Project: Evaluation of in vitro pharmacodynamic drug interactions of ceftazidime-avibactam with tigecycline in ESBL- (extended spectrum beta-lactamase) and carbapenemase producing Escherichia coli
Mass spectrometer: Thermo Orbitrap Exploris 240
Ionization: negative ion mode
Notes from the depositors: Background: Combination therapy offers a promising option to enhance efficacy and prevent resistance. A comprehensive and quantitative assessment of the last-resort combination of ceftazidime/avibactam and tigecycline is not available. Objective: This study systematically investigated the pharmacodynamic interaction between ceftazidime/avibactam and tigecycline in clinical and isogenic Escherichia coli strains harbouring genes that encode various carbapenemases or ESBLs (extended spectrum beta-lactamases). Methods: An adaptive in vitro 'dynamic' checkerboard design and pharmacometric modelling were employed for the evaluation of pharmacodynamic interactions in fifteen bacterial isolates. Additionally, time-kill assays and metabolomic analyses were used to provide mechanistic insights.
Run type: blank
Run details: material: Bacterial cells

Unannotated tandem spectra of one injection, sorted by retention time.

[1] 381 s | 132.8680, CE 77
m/z:43.0437 intensity:17 | m/z:43.4432 intensity:25 | m/z:47.1026 intensity:22 | m/z:51.5983 intensity:24 | m/z:53.6198 intensity:23 | m/z:96.6236 intensity:20 | m/z:106.0800 intensity:23 | m/z:132.8680 intensity:999

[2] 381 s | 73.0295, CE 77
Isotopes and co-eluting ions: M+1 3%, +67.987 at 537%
m/z:55.6197 intensity:50 | m/z:73.0296 intensity:999

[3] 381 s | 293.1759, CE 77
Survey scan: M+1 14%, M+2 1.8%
m/z:78.9888 intensity:84 | m/z:79.0146 intensity:80 | m/z:110.9003 intensity:67 | m/z:121.0599 intensity:82 | m/z:194.7913 intensity:78 | m/z:220.1471 intensity:494 | m/z:221.1548 intensity:999 | m/z:236.1061 intensity:710 | m/z:248.9037 intensity:64 | m/z:257.8975 intensity:71

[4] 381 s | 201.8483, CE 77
m/z:59.0139 intensity:821 | m/z:60.0174 intensity:95 | m/z:61.9885 intensity:999 | m/z:63.9247 intensity:43 | m/z:63.9926 intensity:46 | m/z:158.0374 intensity:89

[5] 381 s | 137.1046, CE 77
m/z:60.8910 intensity:153 | m/z:137.1046 intensity:999

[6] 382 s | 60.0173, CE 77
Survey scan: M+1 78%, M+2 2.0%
m/z:60.0173 intensity:999

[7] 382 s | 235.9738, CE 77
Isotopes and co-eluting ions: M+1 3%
m/z:52.5074 intensity:77 | m/z:55.2823 intensity:79 | m/z:59.0139 intensity:999 | m/z:64.5935 intensity:73 | m/z:116.0506 intensity:89 | m/z:156.6156 intensity:73 | m/z:164.5357 intensity:74

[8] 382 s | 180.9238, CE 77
m/z:44.2904 intensity:300 | m/z:46.5854 intensity:323 | m/z:83.0254 intensity:999 | m/z:95.4175 intensity:271

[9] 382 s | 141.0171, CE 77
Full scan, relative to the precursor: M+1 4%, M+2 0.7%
m/z:59.0139 intensity:999

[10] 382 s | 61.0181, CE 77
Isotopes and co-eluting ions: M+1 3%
m/z:61.0182 intensity:999

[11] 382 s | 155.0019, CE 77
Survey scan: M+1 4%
m/z:118.6435 intensity:999 | m/z:152.0479 intensity:953

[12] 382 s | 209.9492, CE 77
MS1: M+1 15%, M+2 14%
m/z:48.7975 intensity:64 | m/z:61.9884 intensity:999 | m/z:177.2127 intensity:78 | m/z:199.5286 intensity:64 | m/z:209.9496 intensity:135

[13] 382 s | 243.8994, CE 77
m/z:61.9884 intensity:999 | m/z:93.7833 intensity:116 | m/z:101.6256 intensity:114 | m/z:102.2093 intensity:117 | m/z:105.1607 intensity:101 | m/z:197.9059 intensity:168

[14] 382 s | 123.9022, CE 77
m/z:40.2515 intensity:72 | m/z:43.2570 intensity:69 | m/z:55.6121 intensity:73 | m/z:59.7653 intensity:68 | m/z:63.3258 intensity:73 | m/z:110.5464 intensity:80 | m/z:123.9021 intensity:999

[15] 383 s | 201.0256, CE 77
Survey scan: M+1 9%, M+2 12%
m/z:59.0139 intensity:999 | m/z:61.9885 intensity:36 | m/z:157.0360 intensity:46 | m/z:201.0253 intensity:77

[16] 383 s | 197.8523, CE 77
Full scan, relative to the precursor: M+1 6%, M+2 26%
m/z:45.9936 intensity:34 | m/z:61.9884 intensity:999 | m/z:197.8517 intensity:30

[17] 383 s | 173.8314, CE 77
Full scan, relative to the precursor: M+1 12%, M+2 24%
m/z:50.0448 intensity:261 | m/z:61.9886 intensity:405 | m/z:84.9984 intensity:314 | m/z:173.8314 intensity:999

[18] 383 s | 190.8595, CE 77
m/z:68.2108 intensity:135 | m/z:112.3595 intensity:137 | m/z:144.8666 intensity:999

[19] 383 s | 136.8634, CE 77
m/z:41.3443 intensity:63 | m/z:50.1641 intensity:71 | m/z:136.8629 intensity:999

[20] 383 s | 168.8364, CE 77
m/z:55.9810 intensity:14 | m/z:80.0889 intensity:16 | m/z:168.8365 intensity:999

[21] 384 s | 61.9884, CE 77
m/z:45.9935 intensity:79 | m/z:61.9885 intensity:999

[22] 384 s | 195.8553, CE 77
m/z:45.9936 intensity:42 | m/z:61.9885 intensity:999

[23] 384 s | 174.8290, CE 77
m/z:42.8495 intensity:42 | m/z:45.9658 intensity:39 | m/z:49.1928 intensity:36 | m/z:50.4544 intensity:41 | m/z:51.3094 intensity:44 | m/z:130.8299 intensity:38 | m/z:168.6300 intensity:39 | m/z:174.8288 intensity:999

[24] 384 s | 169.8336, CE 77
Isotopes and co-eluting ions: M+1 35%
m/z:63.0492 intensity:174 | m/z:123.9509 intensity:172 | m/z:132.8679 intensity:371 | m/z:134.8659 intensity:999

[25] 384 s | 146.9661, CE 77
m/z:45.9935 intensity:38 | m/z:61.9884 intensity:999

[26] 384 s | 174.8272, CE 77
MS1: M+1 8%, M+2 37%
m/z:68.0554 intensity:38 | m/z:102.9387 intensity:36 | m/z:120.9961 intensity:40 | m/z:156.9456 intensity:44 | m/z:174.8285 intensity:999

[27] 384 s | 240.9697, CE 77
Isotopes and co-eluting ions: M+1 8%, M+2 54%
m/z:59.0139 intensity:999 | m/z:59.3208 intensity:163

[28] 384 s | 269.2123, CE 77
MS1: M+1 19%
m/z:79.7587 intensity:280 | m/z:269.2125 intensity:999

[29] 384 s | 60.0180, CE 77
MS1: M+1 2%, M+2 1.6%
m/z:60.0173 intensity:999

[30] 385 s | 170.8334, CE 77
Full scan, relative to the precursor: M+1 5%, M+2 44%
m/z:59.0520 intensity:10 | m/z:105.9131 intensity:11 | m/z:108.0303 intensity:10 | m/z:170.8335 intensity:999
